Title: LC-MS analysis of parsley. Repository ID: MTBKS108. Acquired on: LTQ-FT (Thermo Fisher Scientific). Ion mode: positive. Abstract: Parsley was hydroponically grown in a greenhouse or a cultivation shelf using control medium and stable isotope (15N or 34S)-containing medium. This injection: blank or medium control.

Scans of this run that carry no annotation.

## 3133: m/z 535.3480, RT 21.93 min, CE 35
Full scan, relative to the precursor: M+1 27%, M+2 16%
265.0889 = 28 / 267.1538 = 114 / 281.0898 = 514 / 283.0081 = 37 / 299.0303 = 25 / 519.1847 = 999 / 519.8286 = 39

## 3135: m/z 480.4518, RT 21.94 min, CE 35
370.9747 = 555 / 382.0170 = 518 / 390.2267 = 999 / 392.9493 = 297 / 438.7885 = 555 / 440.1527 = 567 / 444.8509 = 681 / 462.4686 = 546

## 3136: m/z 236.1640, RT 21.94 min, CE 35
151.0613 = 87 / 165.9870 = 999 / 221.0766 = 28

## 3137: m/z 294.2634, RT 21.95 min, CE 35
249.0638 = 999 / 252.8140 = 30 / 275.8556 = 65 / 278.7183 = 20

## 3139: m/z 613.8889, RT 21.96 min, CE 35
307.1932 = 577 / 595.4874 = 885 / 597.5576 = 999

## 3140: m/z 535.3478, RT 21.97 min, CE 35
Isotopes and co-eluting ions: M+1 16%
265.0395 = 42 / 267.0398 = 183 / 281.1185 = 569 / 282.9391 = 47 / 519.3031 = 999

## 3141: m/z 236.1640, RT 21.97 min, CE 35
151.0041 = 93 / 165.9865 = 999 / 221.1005 = 41

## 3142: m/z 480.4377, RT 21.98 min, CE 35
257.9939 = 229 / 407.0612 = 359 / 417.6610 = 608 / 418.8823 = 310 / 434.1001 = 838 / 438.8076 = 999 / 439.7645 = 413 / 444.3252 = 637 / 461.7970 = 249 / 462.7884 = 949 / 464.2524 = 934

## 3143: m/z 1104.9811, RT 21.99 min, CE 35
1016.8101 = 999

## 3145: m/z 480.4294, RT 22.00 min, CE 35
336.3759 = 620 / 352.9442 = 143 / 375.8404 = 170 / 418.9181 = 101 / 433.9452 = 389 / 437.0494 = 183 / 453.6983 = 184 / 463.0588 = 999 / 463.7343 = 241

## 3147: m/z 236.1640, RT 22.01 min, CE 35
151.0531 = 72 / 165.9733 = 999 / 221.1187 = 29

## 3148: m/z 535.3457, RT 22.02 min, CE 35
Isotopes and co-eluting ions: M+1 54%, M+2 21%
267.1063 = 168 / 281.1399 = 592 / 283.0807 = 21 / 516.9410 = 26 / 519.3196 = 999

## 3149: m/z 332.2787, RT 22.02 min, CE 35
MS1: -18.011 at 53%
227.2544 = 26 / 235.0565 = 36 / 244.0250 = 93 / 253.0537 = 31 / 254.0152 = 40 / 256.0834 = 29 / 272.9757 = 155 / 286.8832 = 28 / 289.1405 = 40 / 289.7612 = 54 / 290.8353 = 159 / 294.2302 = 47 / 297.2430 = 61 / 304.0662 = 64 / 308.9042 = 26 / 313.8327 = 999 / 314.8929 = 364 / 317.2635 = 92

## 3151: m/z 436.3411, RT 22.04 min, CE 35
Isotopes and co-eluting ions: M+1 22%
148.9916 = 42 / 260.0456 = 21 / 260.8222 = 22 / 391.1470 = 999

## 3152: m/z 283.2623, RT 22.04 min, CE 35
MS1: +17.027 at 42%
95.0151 = 194 / 107.1198 = 49 / 108.9893 = 137 / 110.9917 = 45 / 121.1589 = 83 / 123.1317 = 68 / 134.9930 = 227 / 149.0991 = 142 / 151.0070 = 55 / 163.0821 = 107 / 165.1040 = 83 / 177.0817 = 46 / 185.1817 = 39 / 191.1252 = 67 / 213.0539 = 61 / 241.0079 = 53 / 265.1951 = 999 / 267.1290 = 130

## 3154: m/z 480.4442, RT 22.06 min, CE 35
306.0741 = 481 / 333.9417 = 152 / 342.1959 = 225 / 390.3036 = 517 / 421.1664 = 188 / 434.9541 = 576 / 439.1614 = 206 / 445.2554 = 263 / 462.0016 = 999 / 462.7717 = 913

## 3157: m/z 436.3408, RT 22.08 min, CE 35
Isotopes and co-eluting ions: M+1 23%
148.8286 = 32 / 390.2759 = 75 / 391.0399 = 999

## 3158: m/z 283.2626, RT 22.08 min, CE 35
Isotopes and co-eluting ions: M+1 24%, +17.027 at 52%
93.1033 = 65 / 95.0080 = 133 / 97.0901 = 66 / 107.0369 = 38 / 109.0325 = 98 / 111.1531 = 65 / 121.0116 = 95 / 123.1356 = 48 / 128.9954 = 39 / 135.0444 = 219 / 149.0207 = 173 / 151.0893 = 50 / 154.8076 = 57 / 191.1834 = 52 / 213.1908 = 74 / 241.1510 = 107 / 265.1572 = 999 / 267.0541 = 186

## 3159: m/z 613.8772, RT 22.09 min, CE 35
299.0490 = 290 / 359.3359 = 519 / 462.2848 = 270 / 498.9190 = 633 / 533.6047 = 250 / 568.2491 = 230 / 569.6188 = 230 / 571.7707 = 485 / 596.0882 = 999 / 597.2071 = 290

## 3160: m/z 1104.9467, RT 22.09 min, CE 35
999.5789 = 568 / 1087.2665 = 999

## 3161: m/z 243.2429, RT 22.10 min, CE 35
119.0129 = 39 / 159.1540 = 26 / 169.0868 = 82 / 184.8338 = 58 / 187.1866 = 120 / 189.0972 = 30 / 197.0391 = 119 / 198.2515 = 999 / 199.2012 = 37 / 200.0680 = 43 / 200.9283 = 232 / 201.9687 = 124 / 207.2271 = 56 / 215.1055 = 35 / 219.0251 = 52 / 225.0955 = 902 / 226.1582 = 48 / 228.0150 = 43

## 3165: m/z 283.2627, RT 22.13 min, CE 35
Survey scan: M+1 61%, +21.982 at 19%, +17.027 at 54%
94.9108 = 165 / 107.0534 = 84 / 109.0437 = 151 / 120.9985 = 57 / 123.1545 = 73 / 135.0885 = 193 / 149.1275 = 217 / 151.1311 = 76 / 163.1281 = 88 / 164.9760 = 60 / 177.1515 = 68 / 183.1135 = 58 / 199.0682 = 76 / 213.0785 = 59 / 241.1015 = 73 / 247.2769 = 408 / 265.2496 = 999 / 267.0468 = 124

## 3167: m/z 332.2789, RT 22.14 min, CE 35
189.0451 = 88 / 223.1811 = 121 / 227.1357 = 226 / 244.0377 = 153 / 254.1091 = 267 / 256.0419 = 94 / 259.7236 = 126 / 268.1621 = 115 / 273.0954 = 940 / 285.8385 = 394 / 287.1048 = 812 / 288.2511 = 161 / 290.6889 = 454 / 297.1834 = 95 / 303.7545 = 120 / 307.0274 = 174 / 313.7682 = 776 / 314.7635 = 999

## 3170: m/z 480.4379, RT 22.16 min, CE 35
259.8544 = 97 / 268.1918 = 136 / 367.9687 = 175 / 400.6734 = 583 / 418.8416 = 162 / 434.0673 = 123 / 439.2035 = 515 / 445.1357 = 338 / 461.8231 = 999 / 462.8484 = 228 / 465.1619 = 136

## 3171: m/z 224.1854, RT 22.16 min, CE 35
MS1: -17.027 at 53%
164.8358 = 41 / 174.1687 = 22 / 177.8531 = 69 / 182.1786 = 32 / 182.9826 = 604 / 188.0687 = 22 / 200.8299 = 22 / 206.0218 = 58 / 207.0435 = 999 / 208.1487 = 327 / 210.0471 = 42

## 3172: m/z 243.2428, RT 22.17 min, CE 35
93.1098 = 21 / 94.9500 = 22 / 125.9867 = 24 / 134.9570 = 137 / 151.1169 = 37 / 169.1367 = 29 / 171.0989 = 74 / 173.1833 = 90 / 183.0405 = 63 / 183.9717 = 34 / 187.2348 = 37 / 197.1492 = 82 / 198.1278 = 851 / 199.0935 = 27 / 201.0666 = 250 / 202.0385 = 126 / 225.0900 = 999 / 226.2559 = 30

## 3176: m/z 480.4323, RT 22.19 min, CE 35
342.0735 = 336 / 357.8066 = 407 / 406.8534 = 433 / 421.6883 = 311 / 433.6543 = 311 / 434.8862 = 405 / 438.6698 = 999 / 464.4073 = 765

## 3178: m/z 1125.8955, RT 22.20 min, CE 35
994.0533 = 999

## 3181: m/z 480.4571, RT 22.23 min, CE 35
277.1417 = 89 / 292.2103 = 487 / 362.3534 = 199 / 386.9253 = 163 / 421.1182 = 101 / 424.0559 = 208 / 434.9828 = 420 / 439.2249 = 212 / 452.5112 = 199 / 462.0442 = 999

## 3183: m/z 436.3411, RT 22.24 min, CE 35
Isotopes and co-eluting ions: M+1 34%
148.9838 = 50 / 390.8731 = 72 / 392.1449 = 999
